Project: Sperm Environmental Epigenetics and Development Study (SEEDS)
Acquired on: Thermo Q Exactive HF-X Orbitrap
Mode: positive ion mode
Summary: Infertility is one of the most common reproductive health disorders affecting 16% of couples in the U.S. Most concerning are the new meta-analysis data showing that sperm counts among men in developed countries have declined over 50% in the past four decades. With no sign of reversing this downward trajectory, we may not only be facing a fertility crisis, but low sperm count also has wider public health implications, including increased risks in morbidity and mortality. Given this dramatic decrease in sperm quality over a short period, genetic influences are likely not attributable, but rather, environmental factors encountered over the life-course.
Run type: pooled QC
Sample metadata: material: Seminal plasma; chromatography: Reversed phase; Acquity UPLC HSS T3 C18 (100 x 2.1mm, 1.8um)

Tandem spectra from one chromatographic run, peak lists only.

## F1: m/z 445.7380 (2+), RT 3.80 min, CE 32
{"msms": [
  {"Mz": 70.065, "h": 9.6},
  {"Mz": 84.044, "h": 4.0},
  {"Mz": 86.097, "h": 4.6},
  {"Mz": 116.071, "h": 8.9},
  {"Mz": 175.120, "h": 4.1},
  {"Mz": 222.656, "h": 5.1},
  {"Mz": 287.177, "h": 4.0},
  {"Mz": 389.196, "h": 29.4},
  {"Mz": 389.697, "h": 9.4},
  {"Mz": 445.738, "h": 100.0}
]}

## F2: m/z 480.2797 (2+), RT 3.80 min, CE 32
{"msms": [
  {"Mz": 70.065, "h": 9.5},
  {"Mz": 84.081, "h": 10.3},
  {"Mz": 110.071, "h": 100.0},
  {"Mz": 129.102, "h": 24.0},
  {"Mz": 156.078, "h": 16.1},
  {"Mz": 173.129, "h": 13.1},
  {"Mz": 254.138, "h": 9.9},
  {"Mz": 413.544, "h": 9.8},
  {"Mz": 551.283, "h": 16.5},
  {"Mz": 551.785, "h": 8.9}
]}

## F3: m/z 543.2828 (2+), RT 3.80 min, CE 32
{"msms": [
  {"Mz": 84.044, "h": 12.4},
  {"Mz": 84.081, "h": 15.4},
  {"Mz": 110.071, "h": 74.9},
  {"Mz": 129.103, "h": 31.8},
  {"Mz": 166.061, "h": 33.7},
  {"Mz": 209.140, "h": 14.4},
  {"Mz": 220.107, "h": 19.7},
  {"Mz": 237.135, "h": 38.0},
  {"Mz": 493.750, "h": 17.7},
  {"Mz": 543.286, "h": 100.0}
]}

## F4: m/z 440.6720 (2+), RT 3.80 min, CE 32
{"msms": [
  {"Mz": 84.045, "h": 57.4},
  {"Mz": 136.076, "h": 56.5},
  {"Mz": 137.079, "h": 29.8},
  {"Mz": 165.056, "h": 30.8},
  {"Mz": 182.081, "h": 100.0},
  {"Mz": 183.085, "h": 81.6},
  {"Mz": 212.103, "h": 46.4},
  {"Mz": 213.109, "h": 33.6},
  {"Mz": 422.175, "h": 85.6},
  {"Mz": 440.671, "h": 37.0}
]}

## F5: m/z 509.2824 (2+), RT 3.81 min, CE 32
{"msms": [
  {"Mz": 72.081, "h": 15.4},
  {"Mz": 84.044, "h": 27.3},
  {"Mz": 84.081, "h": 48.5},
  {"Mz": 86.096, "h": 19.2},
  {"Mz": 110.071, "h": 70.2},
  {"Mz": 129.103, "h": 100.0},
  {"Mz": 187.144, "h": 25.8},
  {"Mz": 240.137, "h": 20.8},
  {"Mz": 302.807, "h": 25.5},
  {"Mz": 500.263, "h": 23.8}
]}

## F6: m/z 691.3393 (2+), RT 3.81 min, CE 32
{"msms": [
  {"Mz": 110.072, "h": 12.9},
  {"Mz": 129.102, "h": 9.3},
  {"Mz": 218.150, "h": 5.1},
  {"Mz": 225.097, "h": 4.5},
  {"Mz": 433.235, "h": 4.9},
  {"Mz": 634.797, "h": 15.4},
  {"Mz": 635.300, "h": 6.3},
  {"Mz": 646.822, "h": 7.1},
  {"Mz": 682.339, "h": 5.1},
  {"Mz": 691.341, "h": 100.0}
]}

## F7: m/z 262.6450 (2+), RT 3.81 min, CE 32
{"msms": [
  {"Mz": 60.045, "h": 100.0},
  {"Mz": 70.065, "h": 47.5},
  {"Mz": 86.097, "h": 28.0},
  {"Mz": 110.071, "h": 92.8},
  {"Mz": 166.061, "h": 27.1},
  {"Mz": 173.129, "h": 69.0},
  {"Mz": 187.108, "h": 98.0},
  {"Mz": 231.066, "h": 53.7},
  {"Mz": 251.151, "h": 80.5},
  {"Mz": 324.169, "h": 28.0}
]}

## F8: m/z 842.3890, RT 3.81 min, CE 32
{"msms": [
  {"Mz": 129.102, "h": 92.6},
  {"Mz": 138.055, "h": 100.0},
  {"Mz": 204.088, "h": 52.2},
  {"Mz": 445.046, "h": 36.6}
]}

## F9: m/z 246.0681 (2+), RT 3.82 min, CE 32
{"msms": [
  {"Mz": 71.049, "h": 24.4},
  {"Mz": 133.025, "h": 25.3},
  {"Mz": 183.912, "h": 37.8},
  {"Mz": 191.074, "h": 54.2},
  {"Mz": 198.028, "h": 29.1},
  {"Mz": 219.052, "h": 100.0},
  {"Mz": 219.554, "h": 23.5},
  {"Mz": 228.058, "h": 97.2},
  {"Mz": 228.559, "h": 23.1},
  {"Mz": 265.041, "h": 80.7}
]}

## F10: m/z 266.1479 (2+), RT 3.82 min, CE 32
{"msms": [
  {"Mz": 84.044, "h": 56.9},
  {"Mz": 86.096, "h": 64.9},
  {"Mz": 176.989, "h": 43.5},
  {"Mz": 177.991, "h": 77.4},
  {"Mz": 196.004, "h": 58.5},
  {"Mz": 248.029, "h": 100.0},
  {"Mz": 248.079, "h": 83.0},
  {"Mz": 257.142, "h": 48.0},
  {"Mz": 284.054, "h": 65.3},
  {"Mz": 383.166, "h": 40.6}
]}

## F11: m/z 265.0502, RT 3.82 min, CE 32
{"msms": [
  {"Mz": 158.978, "h": 58.9},
  {"Mz": 176.989, "h": 100.0},
  {"Mz": 191.005, "h": 8.7},
  {"Mz": 195.000, "h": 78.8},
  {"Mz": 202.086, "h": 5.6},
  {"Mz": 209.016, "h": 9.1},
  {"Mz": 213.011, "h": 15.9},
  {"Mz": 222.995, "h": 6.2},
  {"Mz": 232.007, "h": 14.9},
  {"Mz": 247.031, "h": 74.9}
]}

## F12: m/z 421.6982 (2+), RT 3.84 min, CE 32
{"msms": [
  {"Mz": 70.065, "h": 42.0},
  {"Mz": 83.060, "h": 44.1},
  {"Mz": 84.044, "h": 48.0},
  {"Mz": 84.081, "h": 52.4},
  {"Mz": 110.071, "h": 88.8},
  {"Mz": 129.102, "h": 55.8},
  {"Mz": 182.082, "h": 39.4},
  {"Mz": 187.143, "h": 49.8},
  {"Mz": 212.104, "h": 100.0},
  {"Mz": 240.098, "h": 48.8}
]}

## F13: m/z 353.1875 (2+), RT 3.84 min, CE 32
{"msms": [
  {"Mz": 84.081, "h": 100.0},
  {"Mz": 86.096, "h": 56.4},
  {"Mz": 129.103, "h": 72.0},
  {"Mz": 130.066, "h": 49.8},
  {"Mz": 132.081, "h": 47.0},
  {"Mz": 143.046, "h": 61.5},
  {"Mz": 222.124, "h": 65.9},
  {"Mz": 276.165, "h": 67.4},
  {"Mz": 335.211, "h": 52.0},
  {"Mz": 404.261, "h": 61.7}
]}

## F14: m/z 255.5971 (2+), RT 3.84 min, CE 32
{"msms": [
  {"Mz": 72.081, "h": 40.5},
  {"Mz": 84.081, "h": 19.7},
  {"Mz": 129.102, "h": 100.0},
  {"Mz": 192.055, "h": 49.4},
  {"Mz": 240.135, "h": 26.2},
  {"Mz": 247.084, "h": 27.5},
  {"Mz": 254.034, "h": 24.7},
  {"Mz": 255.598, "h": 36.6},
  {"Mz": 257.161, "h": 56.4},
  {"Mz": 272.044, "h": 75.7}
]}

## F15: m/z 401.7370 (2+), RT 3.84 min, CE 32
{"msms": [
  {"Mz": 84.081, "h": 46.3},
  {"Mz": 129.102, "h": 100.0},
  {"Mz": 204.135, "h": 41.9},
  {"Mz": 240.134, "h": 24.9},
  {"Mz": 315.167, "h": 20.9},
  {"Mz": 392.732, "h": 64.6},
  {"Mz": 393.233, "h": 22.4},
  {"Mz": 401.736, "h": 25.5},
  {"Mz": 432.246, "h": 15.4},
  {"Mz": 545.329, "h": 16.9}
]}

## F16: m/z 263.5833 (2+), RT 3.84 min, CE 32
{"msms": [
  {"Mz": 72.081, "h": 98.8},
  {"Mz": 84.044, "h": 20.6},
  {"Mz": 118.086, "h": 29.2},
  {"Mz": 231.066, "h": 100.0},
  {"Mz": 232.069, "h": 37.2},
  {"Mz": 245.081, "h": 19.1},
  {"Mz": 266.059, "h": 22.7},
  {"Mz": 311.080, "h": 21.1},
  {"Mz": 312.067, "h": 19.6},
  {"Mz": 337.092, "h": 24.5}
]}

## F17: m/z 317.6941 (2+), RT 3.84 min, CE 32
{"msms": [
  {"Mz": 84.081, "h": 37.9},
  {"Mz": 110.072, "h": 10.0},
  {"Mz": 255.178, "h": 10.3},
  {"Mz": 263.175, "h": 10.7},
  {"Mz": 264.183, "h": 10.6},
  {"Mz": 272.181, "h": 12.6},
  {"Mz": 286.178, "h": 30.2},
  {"Mz": 295.186, "h": 15.0},
  {"Mz": 317.694, "h": 100.0},
  {"Mz": 350.233, "h": 14.0}
]}

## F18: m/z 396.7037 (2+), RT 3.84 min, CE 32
{"msms": [
  {"Mz": 110.072, "h": 20.3},
  {"Mz": 120.081, "h": 40.4},
  {"Mz": 130.066, "h": 22.4},
  {"Mz": 132.081, "h": 23.6},
  {"Mz": 143.046, "h": 22.8},
  {"Mz": 159.092, "h": 23.4},
  {"Mz": 274.119, "h": 40.4},
  {"Mz": 339.192, "h": 23.2},
  {"Mz": 396.704, "h": 100.0},
  {"Mz": 491.294, "h": 38.8}
]}

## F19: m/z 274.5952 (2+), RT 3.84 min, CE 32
{"msms": [
  {"Mz": 60.081, "h": 12.0},
  {"Mz": 71.049, "h": 12.7},
  {"Mz": 85.028, "h": 71.3},
  {"Mz": 85.065, "h": 4.4},
  {"Mz": 113.060, "h": 100.0},
  {"Mz": 131.070, "h": 10.3},
  {"Mz": 144.101, "h": 6.1},
  {"Mz": 214.574, "h": 6.5},
  {"Mz": 215.091, "h": 33.4},
  {"Mz": 235.580, "h": 10.2}
]}

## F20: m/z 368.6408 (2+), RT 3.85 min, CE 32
{"msms": [
  {"Mz": 70.065, "h": 37.0},
  {"Mz": 84.081, "h": 18.4},
  {"Mz": 110.071, "h": 100.0},
  {"Mz": 129.102, "h": 46.6},
  {"Mz": 173.129, "h": 23.9},
  {"Mz": 240.134, "h": 23.2},
  {"Mz": 247.030, "h": 20.5},
  {"Mz": 265.042, "h": 75.5},
  {"Mz": 283.051, "h": 22.8},
  {"Mz": 472.239, "h": 20.0}
]}

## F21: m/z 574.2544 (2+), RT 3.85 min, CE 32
{"msms": [
  {"Mz": 84.044, "h": 35.9},
  {"Mz": 84.081, "h": 23.5},
  {"Mz": 86.097, "h": 17.7},
  {"Mz": 101.071, "h": 19.0},
  {"Mz": 110.071, "h": 100.0},
  {"Mz": 129.103, "h": 51.3},
  {"Mz": 130.051, "h": 17.3},
  {"Mz": 136.076, "h": 18.7},
  {"Mz": 203.103, "h": 19.6},
  {"Mz": 660.582, "h": 18.0}
]}

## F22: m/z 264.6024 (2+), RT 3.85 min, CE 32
{"msms": [
  {"Mz": 72.081, "h": 40.5},
  {"Mz": 129.103, "h": 18.9},
  {"Mz": 158.978, "h": 60.4},
  {"Mz": 176.989, "h": 91.9},
  {"Mz": 195.000, "h": 79.3},
  {"Mz": 247.031, "h": 100.0},
  {"Mz": 255.599, "h": 28.2},
  {"Mz": 257.161, "h": 18.2},
  {"Mz": 272.044, "h": 18.6},
  {"Mz": 283.052, "h": 54.7}
]}

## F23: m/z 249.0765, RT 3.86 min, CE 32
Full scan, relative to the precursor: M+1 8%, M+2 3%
{"msms": [
  {"Mz": 113.956, "h": 0.7},
  {"Mz": 170.119, "h": 0.8},
  {"Mz": 231.066, "h": 4.8},
  {"Mz": 249.077, "h": 100.0}
]}

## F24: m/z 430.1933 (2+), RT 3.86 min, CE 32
{"msms": [
  {"Mz": 70.065, "h": 32.7},
  {"Mz": 72.081, "h": 66.8},
  {"Mz": 84.045, "h": 40.8},
  {"Mz": 84.081, "h": 50.1},
  {"Mz": 86.096, "h": 39.6},
  {"Mz": 88.039, "h": 55.0},
  {"Mz": 110.072, "h": 100.0},
  {"Mz": 129.102, "h": 79.4},
  {"Mz": 185.056, "h": 26.6},
  {"Mz": 372.184, "h": 30.2}
]}

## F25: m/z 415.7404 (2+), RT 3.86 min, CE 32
{"msms": [
  {"Mz": 72.081, "h": 100.0},
  {"Mz": 84.081, "h": 18.3},
  {"Mz": 86.097, "h": 17.1},
  {"Mz": 129.102, "h": 32.3},
  {"Mz": 130.050, "h": 22.6},
  {"Mz": 143.118, "h": 32.2},
  {"Mz": 147.076, "h": 38.1},
  {"Mz": 171.113, "h": 24.0},
  {"Mz": 660.364, "h": 14.4},
  {"Mz": 731.398, "h": 11.1}
]}

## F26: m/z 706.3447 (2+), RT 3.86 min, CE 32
{"msms": [
  {"Mz": 101.071, "h": 8.5},
  {"Mz": 110.071, "h": 13.2},
  {"Mz": 187.144, "h": 42.4},
  {"Mz": 215.139, "h": 7.1},
  {"Mz": 590.275, "h": 5.6},
  {"Mz": 599.280, "h": 100.0},
  {"Mz": 599.776, "h": 31.6},
  {"Mz": 706.345, "h": 54.0},
  {"Mz": 1197.544, "h": 15.4},
  {"Mz": 1198.541, "h": 6.1}
]}

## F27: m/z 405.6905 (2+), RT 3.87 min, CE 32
{"msms": [
  {"Mz": 70.065, "h": 25.8},
  {"Mz": 84.045, "h": 12.1},
  {"Mz": 84.081, "h": 19.8},
  {"Mz": 86.096, "h": 35.0},
  {"Mz": 110.071, "h": 100.0},
  {"Mz": 120.081, "h": 72.4},
  {"Mz": 129.103, "h": 15.1},
  {"Mz": 136.076, "h": 18.1},
  {"Mz": 156.077, "h": 29.9},
  {"Mz": 405.689, "h": 37.2}
]}

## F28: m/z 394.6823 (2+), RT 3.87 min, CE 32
{"msms": [
  {"Mz": 70.065, "h": 66.9},
  {"Mz": 84.044, "h": 61.4},
  {"Mz": 84.081, "h": 56.1},
  {"Mz": 110.072, "h": 100.0},
  {"Mz": 129.102, "h": 47.3},
  {"Mz": 136.076, "h": 35.9},
  {"Mz": 187.144, "h": 48.0},
  {"Mz": 195.087, "h": 35.2},
  {"Mz": 385.676, "h": 67.5},
  {"Mz": 394.684, "h": 43.9}
]}

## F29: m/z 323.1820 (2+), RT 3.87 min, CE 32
{"msms": [
  {"Mz": 72.081, "h": 30.9},
  {"Mz": 84.081, "h": 7.2},
  {"Mz": 129.102, "h": 100.0},
  {"Mz": 157.097, "h": 13.5},
  {"Mz": 239.150, "h": 11.6},
  {"Mz": 240.134, "h": 10.6},
  {"Mz": 355.161, "h": 5.3},
  {"Mz": 471.257, "h": 6.0},
  {"Mz": 472.243, "h": 8.2},
  {"Mz": 489.268, "h": 5.4}
]}

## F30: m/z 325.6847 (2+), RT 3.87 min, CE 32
{"msms": [
  {"Mz": 70.065, "h": 100.0},
  {"Mz": 86.096, "h": 5.5},
  {"Mz": 110.072, "h": 54.5},
  {"Mz": 150.067, "h": 5.2},
  {"Mz": 187.108, "h": 31.7},
  {"Mz": 194.104, "h": 25.2},
  {"Mz": 325.684, "h": 20.5},
  {"Mz": 367.208, "h": 8.4},
  {"Mz": 395.204, "h": 9.2},
  {"Mz": 464.261, "h": 5.5}
]}

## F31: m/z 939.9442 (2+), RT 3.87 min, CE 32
{"msms": [
  {"Mz": 187.144, "h": 19.7},
  {"Mz": 195.088, "h": 5.7},
  {"Mz": 226.119, "h": 3.8},
  {"Mz": 428.180, "h": 5.5},
  {"Mz": 758.345, "h": 4.7},
  {"Mz": 832.877, "h": 26.9},
  {"Mz": 833.382, "h": 15.4},
  {"Mz": 833.856, "h": 6.9},
  {"Mz": 931.430, "h": 4.7},
  {"Mz": 939.934, "h": 100.0}
]}

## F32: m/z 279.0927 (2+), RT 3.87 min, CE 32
{"msms": [
  {"Mz": 112.113, "h": 23.0},
  {"Mz": 149.024, "h": 100.0},
  {"Mz": 208.883, "h": 24.8},
  {"Mz": 210.936, "h": 54.0},
  {"Mz": 234.972, "h": 58.3},
  {"Mz": 236.973, "h": 25.6},
  {"Mz": 252.983, "h": 46.7},
  {"Mz": 261.007, "h": 21.7},
  {"Mz": 265.040, "h": 39.9},
  {"Mz": 279.089, "h": 22.9}
]}

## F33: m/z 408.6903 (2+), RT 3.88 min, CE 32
{"msms": [
  {"Mz": 70.065, "h": 53.2},
  {"Mz": 74.715, "h": 38.3},
  {"Mz": 84.044, "h": 83.8},
  {"Mz": 84.081, "h": 52.3},
  {"Mz": 86.096, "h": 64.5},
  {"Mz": 110.072, "h": 100.0},
  {"Mz": 129.102, "h": 89.8},
  {"Mz": 302.795, "h": 61.8},
  {"Mz": 401.707, "h": 39.0},
  {"Mz": 556.639, "h": 42.0}
]}

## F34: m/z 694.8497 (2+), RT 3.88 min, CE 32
{"msms": [
  {"Mz": 107.951, "h": 39.6},
  {"Mz": 110.071, "h": 69.2},
  {"Mz": 129.101, "h": 100.0},
  {"Mz": 153.365, "h": 39.9},
  {"Mz": 297.936, "h": 43.9},
  {"Mz": 398.521, "h": 42.2},
  {"Mz": 428.234, "h": 40.7},
  {"Mz": 625.266, "h": 51.6}
]}

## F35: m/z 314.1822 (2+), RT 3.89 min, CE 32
{"msms": [
  {"Mz": 70.065, "h": 15.1},
  {"Mz": 86.097, "h": 21.1},
  {"Mz": 110.071, "h": 12.3},
  {"Mz": 166.099, "h": 11.1},
  {"Mz": 248.635, "h": 40.4},
  {"Mz": 249.136, "h": 11.3},
  {"Mz": 300.064, "h": 15.1},
  {"Mz": 305.177, "h": 100.0},
  {"Mz": 305.678, "h": 31.4},
  {"Mz": 314.183, "h": 45.1}
]}

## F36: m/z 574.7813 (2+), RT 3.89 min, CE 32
{"msms": [
  {"Mz": 84.045, "h": 58.2},
  {"Mz": 84.081, "h": 36.2},
  {"Mz": 101.071, "h": 53.1},
  {"Mz": 106.050, "h": 41.7},
  {"Mz": 129.102, "h": 51.4},
  {"Mz": 144.077, "h": 34.2},
  {"Mz": 172.072, "h": 100.0},
  {"Mz": 193.082, "h": 79.9},
  {"Mz": 216.098, "h": 33.8},
  {"Mz": 271.140, "h": 86.1}
]}

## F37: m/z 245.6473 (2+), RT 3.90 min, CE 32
{"msms": [
  {"Mz": 56.050, "h": 35.8},
  {"Mz": 74.060, "h": 81.0},
  {"Mz": 84.044, "h": 56.3},
  {"Mz": 84.081, "h": 34.5},
  {"Mz": 86.096, "h": 22.9},
  {"Mz": 129.102, "h": 100.0},
  {"Mz": 240.134, "h": 33.9},
  {"Mz": 260.197, "h": 9.2},
  {"Mz": 371.229, "h": 12.0},
  {"Mz": 389.239, "h": 8.9}
]}

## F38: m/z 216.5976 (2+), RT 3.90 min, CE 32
{"msms": [
  {"Mz": 84.045, "h": 63.6},
  {"Mz": 86.096, "h": 28.4},
  {"Mz": 156.077, "h": 94.8},
  {"Mz": 174.933, "h": 39.4},
  {"Mz": 185.006, "h": 30.3},
  {"Mz": 186.092, "h": 40.9},
  {"Mz": 186.969, "h": 59.9},
  {"Mz": 202.964, "h": 100.0},
  {"Mz": 203.016, "h": 73.7},
  {"Mz": 208.084, "h": 35.7}
]}

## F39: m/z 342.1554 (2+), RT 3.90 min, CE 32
{"msms": [
  {"Mz": 70.066, "h": 31.1},
  {"Mz": 72.081, "h": 57.4},
  {"Mz": 84.081, "h": 57.8},
  {"Mz": 86.097, "h": 42.0},
  {"Mz": 110.072, "h": 74.8},
  {"Mz": 129.105, "h": 49.4},
  {"Mz": 152.057, "h": 100.0},
  {"Mz": 201.124, "h": 34.2},
  {"Mz": 215.581, "h": 40.0},
  {"Mz": 302.805, "h": 35.4}
]}

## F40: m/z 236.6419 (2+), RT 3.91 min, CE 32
{"msms": [
  {"Mz": 56.050, "h": 46.9},
  {"Mz": 84.044, "h": 71.1},
  {"Mz": 84.081, "h": 32.5},
  {"Mz": 86.097, "h": 18.8},
  {"Mz": 129.102, "h": 100.0},
  {"Mz": 222.124, "h": 8.3},
  {"Mz": 240.134, "h": 35.4},
  {"Mz": 258.145, "h": 7.6},
  {"Mz": 260.197, "h": 8.4},
  {"Mz": 371.229, "h": 11.9}
]}

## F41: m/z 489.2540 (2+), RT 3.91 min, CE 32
{"msms": [
  {"Mz": 74.060, "h": 5.8},
  {"Mz": 84.081, "h": 8.4},
  {"Mz": 102.055, "h": 6.2},
  {"Mz": 129.102, "h": 27.2},
  {"Mz": 147.077, "h": 5.9},
  {"Mz": 203.103, "h": 5.4},
  {"Mz": 260.197, "h": 12.0},
  {"Mz": 432.712, "h": 24.2},
  {"Mz": 433.213, "h": 6.4},
  {"Mz": 489.255, "h": 100.0}
]}

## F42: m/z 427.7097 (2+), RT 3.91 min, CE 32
{"msms": [
  {"Mz": 84.045, "h": 79.8},
  {"Mz": 84.081, "h": 29.6},
  {"Mz": 86.097, "h": 72.2},
  {"Mz": 101.071, "h": 44.0},
  {"Mz": 110.072, "h": 100.0},
  {"Mz": 132.102, "h": 41.6},
  {"Mz": 243.134, "h": 32.0},
  {"Mz": 266.124, "h": 30.7},
  {"Mz": 289.128, "h": 29.4},
  {"Mz": 467.199, "h": 25.3}
]}

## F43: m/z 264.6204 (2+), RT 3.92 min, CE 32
{"msms": [
  {"Mz": 84.081, "h": 12.1},
  {"Mz": 86.097, "h": 17.5},
  {"Mz": 214.097, "h": 7.4},
  {"Mz": 226.002, "h": 11.1},
  {"Mz": 233.602, "h": 9.6},
  {"Mz": 234.095, "h": 17.0},
  {"Mz": 242.608, "h": 100.0},
  {"Mz": 243.109, "h": 20.3},
  {"Mz": 251.614, "h": 7.3},
  {"Mz": 260.197, "h": 7.6}
]}

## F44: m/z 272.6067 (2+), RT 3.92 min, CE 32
{"msms": [
  {"Mz": 84.081, "h": 40.9},
  {"Mz": 86.096, "h": 100.0},
  {"Mz": 132.102, "h": 30.0},
  {"Mz": 218.586, "h": 24.1},
  {"Mz": 241.588, "h": 49.0},
  {"Mz": 250.593, "h": 99.4},
  {"Mz": 251.096, "h": 20.8},
  {"Mz": 294.054, "h": 26.8},
  {"Mz": 312.064, "h": 59.1},
  {"Mz": 351.074, "h": 29.2}
]}

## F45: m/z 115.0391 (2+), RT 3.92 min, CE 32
{"msms": [
  {"Mz": 55.018, "h": 47.6},
  {"Mz": 59.050, "h": 27.8},
  {"Mz": 69.070, "h": 45.9},
  {"Mz": 70.065, "h": 56.4},
  {"Mz": 72.044, "h": 17.8},
  {"Mz": 87.008, "h": 24.7},
  {"Mz": 87.044, "h": 100.0},
  {"Mz": 97.065, "h": 21.0},
  {"Mz": 98.024, "h": 20.5},
  {"Mz": 115.039, "h": 49.4}
]}

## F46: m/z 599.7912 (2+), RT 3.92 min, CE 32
{"msms": [
  {"Mz": 110.071, "h": 93.1},
  {"Mz": 120.081, "h": 14.5},
  {"Mz": 129.102, "h": 11.9},
  {"Mz": 195.086, "h": 12.1},
  {"Mz": 319.140, "h": 14.3},
  {"Mz": 387.194, "h": 17.8},
  {"Mz": 477.731, "h": 78.5},
  {"Mz": 478.232, "h": 32.8},
  {"Mz": 590.784, "h": 10.3},
  {"Mz": 599.790, "h": 100.0}
]}

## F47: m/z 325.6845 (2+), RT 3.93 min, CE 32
{"msms": [
  {"Mz": 60.045, "h": 60.6},
  {"Mz": 70.065, "h": 100.0},
  {"Mz": 84.081, "h": 24.8},
  {"Mz": 110.072, "h": 55.9},
  {"Mz": 129.102, "h": 34.4},
  {"Mz": 152.144, "h": 31.6},
  {"Mz": 187.109, "h": 31.2},
  {"Mz": 402.222, "h": 60.7},
  {"Mz": 427.732, "h": 24.0},
  {"Mz": 445.738, "h": 60.1}
]}

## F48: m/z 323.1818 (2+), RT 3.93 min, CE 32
{"msms": [
  {"Mz": 55.055, "h": 9.7},
  {"Mz": 72.081, "h": 100.0},
  {"Mz": 73.085, "h": 14.2},
  {"Mz": 84.045, "h": 13.3},
  {"Mz": 84.081, "h": 34.9},
  {"Mz": 110.071, "h": 36.5},
  {"Mz": 129.102, "h": 48.6},
  {"Mz": 218.869, "h": 12.8},
  {"Mz": 242.608, "h": 19.2},
  {"Mz": 308.901, "h": 9.7}
]}

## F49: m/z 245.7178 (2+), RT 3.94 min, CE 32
{"msms": [
  {"Mz": 56.050, "h": 27.8},
  {"Mz": 74.060, "h": 64.5},
  {"Mz": 84.045, "h": 45.8},
  {"Mz": 84.081, "h": 31.4},
  {"Mz": 86.097, "h": 14.5},
  {"Mz": 129.102, "h": 100.0},
  {"Mz": 240.132, "h": 39.4},
  {"Mz": 260.197, "h": 14.2},
  {"Mz": 371.230, "h": 20.3},
  {"Mz": 389.245, "h": 12.7}
]}

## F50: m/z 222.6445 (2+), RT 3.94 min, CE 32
{"msms": [
  {"Mz": 120.081, "h": 49.1},
  {"Mz": 129.102, "h": 2.1},
  {"Mz": 207.033, "h": 22.8},
  {"Mz": 209.012, "h": 5.8},
  {"Mz": 225.043, "h": 100.0},
  {"Mz": 227.022, "h": 7.6}
]}

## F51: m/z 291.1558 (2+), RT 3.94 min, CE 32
{"msms": [
  {"Mz": 70.066, "h": 13.9},
  {"Mz": 84.081, "h": 8.7},
  {"Mz": 99.056, "h": 8.5},
  {"Mz": 110.071, "h": 19.1},
  {"Mz": 117.066, "h": 14.0},
  {"Mz": 176.066, "h": 100.0},
  {"Mz": 187.109, "h": 24.1},
  {"Mz": 218.870, "h": 16.8},
  {"Mz": 251.148, "h": 23.2},
  {"Mz": 262.644, "h": 8.7}
]}

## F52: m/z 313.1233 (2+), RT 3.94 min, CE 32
{"msms": [
  {"Mz": 70.065, "h": 10.8},
  {"Mz": 91.055, "h": 13.9},
  {"Mz": 110.071, "h": 28.3},
  {"Mz": 149.023, "h": 10.4},
  {"Mz": 156.049, "h": 11.8},
  {"Mz": 164.108, "h": 10.8},
  {"Mz": 209.104, "h": 11.5},
  {"Mz": 281.053, "h": 25.8},
  {"Mz": 290.121, "h": 24.1},
  {"Mz": 299.062, "h": 100.0}
]}

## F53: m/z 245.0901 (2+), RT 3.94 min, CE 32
{"msms": [
  {"Mz": 56.050, "h": 27.1},
  {"Mz": 74.060, "h": 54.2},
  {"Mz": 84.044, "h": 39.5},
  {"Mz": 84.081, "h": 29.5},
  {"Mz": 86.097, "h": 15.4},
  {"Mz": 129.102, "h": 100.0},
  {"Mz": 240.134, "h": 41.5},
  {"Mz": 260.197, "h": 12.6},
  {"Mz": 371.228, "h": 17.5},
  {"Mz": 389.240, "h": 16.1}
]}

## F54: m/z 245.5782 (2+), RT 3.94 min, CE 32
{"msms": [
  {"Mz": 56.050, "h": 26.2},
  {"Mz": 74.060, "h": 63.2},
  {"Mz": 84.045, "h": 46.3},
  {"Mz": 84.081, "h": 27.4},
  {"Mz": 86.096, "h": 17.8},
  {"Mz": 129.102, "h": 100.0},
  {"Mz": 240.135, "h": 43.8},
  {"Mz": 260.198, "h": 14.8},
  {"Mz": 371.230, "h": 20.4},
  {"Mz": 389.239, "h": 17.0}
]}

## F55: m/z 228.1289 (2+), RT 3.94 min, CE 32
{"msms": [
  {"Mz": 56.050, "h": 53.6},
  {"Mz": 84.044, "h": 39.3},
  {"Mz": 84.081, "h": 27.7},
  {"Mz": 86.096, "h": 52.2},
  {"Mz": 129.103, "h": 62.3},
  {"Mz": 141.103, "h": 27.8},
  {"Mz": 166.087, "h": 32.6},
  {"Mz": 183.912, "h": 100.0},
  {"Mz": 201.923, "h": 31.6},
  {"Mz": 240.133, "h": 23.2}
]}

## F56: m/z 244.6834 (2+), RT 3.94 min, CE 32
{"msms": [
  {"Mz": 56.050, "h": 29.6},
  {"Mz": 74.060, "h": 64.2},
  {"Mz": 84.044, "h": 47.8},
  {"Mz": 84.081, "h": 31.2},
  {"Mz": 86.097, "h": 20.3},
  {"Mz": 129.102, "h": 100.0},
  {"Mz": 240.134, "h": 45.5},
  {"Mz": 260.197, "h": 13.0},
  {"Mz": 371.229, "h": 18.1},
  {"Mz": 389.239, "h": 13.3}
]}

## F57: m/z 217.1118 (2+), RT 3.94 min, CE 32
{"msms": [
  {"Mz": 115.007, "h": 28.8},
  {"Mz": 160.916, "h": 17.0},
  {"Mz": 170.913, "h": 18.1},
  {"Mz": 171.034, "h": 69.6},
  {"Mz": 174.933, "h": 25.5},
  {"Mz": 185.006, "h": 33.4},
  {"Mz": 186.969, "h": 62.5},
  {"Mz": 189.045, "h": 100.0},
  {"Mz": 202.964, "h": 91.2},
  {"Mz": 203.016, "h": 67.9}
]}

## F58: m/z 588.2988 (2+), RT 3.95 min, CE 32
{"msms": [
  {"Mz": 84.081, "h": 25.7},
  {"Mz": 86.096, "h": 29.1},
  {"Mz": 101.071, "h": 12.6},
  {"Mz": 110.071, "h": 26.9},
  {"Mz": 129.102, "h": 46.5},
  {"Mz": 187.144, "h": 20.9},
  {"Mz": 226.992, "h": 10.6},
  {"Mz": 474.237, "h": 14.0},
  {"Mz": 588.302, "h": 100.0},
  {"Mz": 705.467, "h": 10.1}
]}

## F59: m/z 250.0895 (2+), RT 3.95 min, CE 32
{"msms": [
  {"Mz": 84.080, "h": 14.4},
  {"Mz": 86.096, "h": 36.2},
  {"Mz": 91.054, "h": 17.0},
  {"Mz": 132.101, "h": 19.7},
  {"Mz": 133.105, "h": 16.9},
  {"Mz": 186.091, "h": 65.6},
  {"Mz": 204.101, "h": 100.0},
  {"Mz": 232.064, "h": 31.0},
  {"Mz": 232.103, "h": 20.4},
  {"Mz": 312.063, "h": 27.9}
]}

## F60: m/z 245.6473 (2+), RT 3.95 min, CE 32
{"msms": [
  {"Mz": 56.050, "h": 28.7},
  {"Mz": 74.060, "h": 58.2},
  {"Mz": 84.045, "h": 52.4},
  {"Mz": 84.081, "h": 28.0},
  {"Mz": 86.097, "h": 21.6},
  {"Mz": 129.102, "h": 100.0},
  {"Mz": 240.134, "h": 44.3},
  {"Mz": 258.145, "h": 10.4},
  {"Mz": 260.196, "h": 15.8},
  {"Mz": 371.231, "h": 14.9}
]}
